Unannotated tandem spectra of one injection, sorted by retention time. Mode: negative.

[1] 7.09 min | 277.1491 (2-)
mz,intensity
205.8201,1
259.8560,1
274.1759,1
275.1755,1
277.1488,100
279.1516,1
457.3363,13
457.3708,1
458.3367,3
459.3432,2
469.3396,1
490.8080,1
491.0980,1
495.3430,1
499.2159,1

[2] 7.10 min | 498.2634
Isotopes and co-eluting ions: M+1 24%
mz,intensity
196.0366,47
277.1495,34
301.2179,100
498.2624,19

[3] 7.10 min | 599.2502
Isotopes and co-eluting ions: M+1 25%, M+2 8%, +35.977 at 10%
mz,intensity
182.9991,42
246.9891,100
321.0231,44
381.1711,64
423.1727,52

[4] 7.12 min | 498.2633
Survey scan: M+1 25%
mz,intensity
196.0372,41
258.2328,15
301.2194,100
302.2233,16

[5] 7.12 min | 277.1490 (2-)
mz,intensity
262.7815,2
277.1484,100
456.3923,2
457.3377,13
458.3377,4
459.3369,3
459.3688,2

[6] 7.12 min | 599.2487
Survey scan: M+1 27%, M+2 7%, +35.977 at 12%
mz,intensity
204.9796,100
246.9905,40
303.0161,73
381.1700,41
423.1831,58

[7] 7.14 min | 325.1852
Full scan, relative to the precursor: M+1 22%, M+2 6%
mz,intensity
183.0116,11
325.1855,100

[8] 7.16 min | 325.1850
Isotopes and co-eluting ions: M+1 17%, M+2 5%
mz,intensity
325.1035,5
325.1850,100

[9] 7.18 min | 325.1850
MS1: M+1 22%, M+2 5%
mz,intensity
325.1831,100

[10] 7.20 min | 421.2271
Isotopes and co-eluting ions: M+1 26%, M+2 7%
mz,intensity
326.2606,22
421.2240,100

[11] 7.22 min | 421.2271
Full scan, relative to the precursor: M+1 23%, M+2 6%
mz,intensity
421.2249,100

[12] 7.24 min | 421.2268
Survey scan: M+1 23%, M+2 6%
mz,intensity
421.2263,100

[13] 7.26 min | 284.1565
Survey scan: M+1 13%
mz,intensity
284.1573,100

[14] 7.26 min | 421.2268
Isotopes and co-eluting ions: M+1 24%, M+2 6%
mz,intensity
421.2265,100

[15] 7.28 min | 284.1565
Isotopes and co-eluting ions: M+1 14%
mz,intensity
154.3928,94
284.1587,100

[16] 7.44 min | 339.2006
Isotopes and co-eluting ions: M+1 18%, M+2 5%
mz,intensity
339.2021,100

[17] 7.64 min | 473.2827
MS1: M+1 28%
mz,intensity
473.2837,100
473.3830,9

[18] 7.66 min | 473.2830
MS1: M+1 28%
mz,intensity
219.0923,12
473.2823,100

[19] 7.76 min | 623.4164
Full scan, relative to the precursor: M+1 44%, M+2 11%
mz,intensity
119.0359,19
161.0461,9
179.0537,20
443.3535,100
444.3563,26

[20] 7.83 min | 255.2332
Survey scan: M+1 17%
mz,intensity
255.2340,100

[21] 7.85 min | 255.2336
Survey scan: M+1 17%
mz,intensity
255.2337,100

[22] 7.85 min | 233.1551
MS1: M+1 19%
mz,intensity
233.1551,100

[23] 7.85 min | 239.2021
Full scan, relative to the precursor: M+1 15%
mz,intensity
221.0679,100
239.2046,59

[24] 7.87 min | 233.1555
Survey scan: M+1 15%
mz,intensity
233.1576,100

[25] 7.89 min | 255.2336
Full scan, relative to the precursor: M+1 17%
mz,intensity
255.2310,100

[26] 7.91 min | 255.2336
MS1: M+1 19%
mz,intensity
255.2348,100

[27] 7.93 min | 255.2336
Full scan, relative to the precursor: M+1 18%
mz,intensity
255.2333,100

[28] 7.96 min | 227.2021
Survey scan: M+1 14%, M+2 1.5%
mz,intensity
188.9372,7
227.2021,100

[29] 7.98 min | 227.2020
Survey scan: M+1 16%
mz,intensity
226.8018,5
227.2010,100

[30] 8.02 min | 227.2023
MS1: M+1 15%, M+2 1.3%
mz,intensity
188.9409,12
206.9466,11
227.2038,100

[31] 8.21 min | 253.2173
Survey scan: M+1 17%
mz,intensity
253.2184,100

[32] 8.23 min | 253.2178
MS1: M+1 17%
mz,intensity
209.1549,15
253.2181,100

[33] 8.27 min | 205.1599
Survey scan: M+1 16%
mz,intensity
189.1275,2
205.1601,100

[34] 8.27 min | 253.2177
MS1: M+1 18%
mz,intensity
253.2174,100

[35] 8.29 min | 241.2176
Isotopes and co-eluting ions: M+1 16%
mz,intensity
135.2958,24
241.2173,100

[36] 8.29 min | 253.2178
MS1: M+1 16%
mz,intensity
253.2193,100

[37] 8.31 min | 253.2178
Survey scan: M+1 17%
mz,intensity
253.2171,100

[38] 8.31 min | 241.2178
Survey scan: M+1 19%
mz,intensity
112.9863,29
241.2184,100

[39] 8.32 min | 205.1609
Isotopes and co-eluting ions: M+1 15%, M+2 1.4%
mz,intensity
189.1300,3
205.1599,100

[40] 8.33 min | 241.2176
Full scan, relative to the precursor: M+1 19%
mz,intensity
241.2171,100

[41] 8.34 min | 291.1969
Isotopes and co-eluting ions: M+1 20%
mz,intensity
291.1967,100

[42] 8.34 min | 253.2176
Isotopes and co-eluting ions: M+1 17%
mz,intensity
253.2175,100

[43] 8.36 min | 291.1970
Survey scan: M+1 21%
mz,intensity
291.1942,100

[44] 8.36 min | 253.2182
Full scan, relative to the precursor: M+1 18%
mz,intensity
235.2067,8
253.2175,100

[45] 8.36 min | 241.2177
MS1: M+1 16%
mz,intensity
241.2169,100

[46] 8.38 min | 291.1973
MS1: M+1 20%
mz,intensity
291.1971,100

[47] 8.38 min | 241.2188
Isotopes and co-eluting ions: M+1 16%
mz,intensity
112.9864,23
201.5354,16
241.2161,100

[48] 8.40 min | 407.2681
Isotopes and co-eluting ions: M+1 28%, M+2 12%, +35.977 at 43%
mz,intensity
389.2556,100
390.2568,37
391.2502,7
407.2673,42

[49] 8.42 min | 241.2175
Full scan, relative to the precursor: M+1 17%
mz,intensity
241.2168,100

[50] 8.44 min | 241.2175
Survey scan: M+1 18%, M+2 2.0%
mz,intensity
241.2176,100

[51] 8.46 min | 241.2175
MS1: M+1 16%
mz,intensity
112.9856,6
241.2163,100

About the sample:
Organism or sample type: Asparagopsis taxiformis
Acquired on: Bruker timsTOF
Preparation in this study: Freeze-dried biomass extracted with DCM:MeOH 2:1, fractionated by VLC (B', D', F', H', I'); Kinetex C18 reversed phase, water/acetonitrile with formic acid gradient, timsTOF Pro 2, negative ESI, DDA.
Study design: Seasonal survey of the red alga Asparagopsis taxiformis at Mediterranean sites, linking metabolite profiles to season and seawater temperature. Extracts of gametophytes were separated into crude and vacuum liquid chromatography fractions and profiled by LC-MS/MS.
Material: gametophyte thalli
Time: Summer
Sampling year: 2022
Sample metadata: chromatography: Reversed phase; Phenomenex Kinetex C18 (50 x 2.1mm,1.7um)
Title: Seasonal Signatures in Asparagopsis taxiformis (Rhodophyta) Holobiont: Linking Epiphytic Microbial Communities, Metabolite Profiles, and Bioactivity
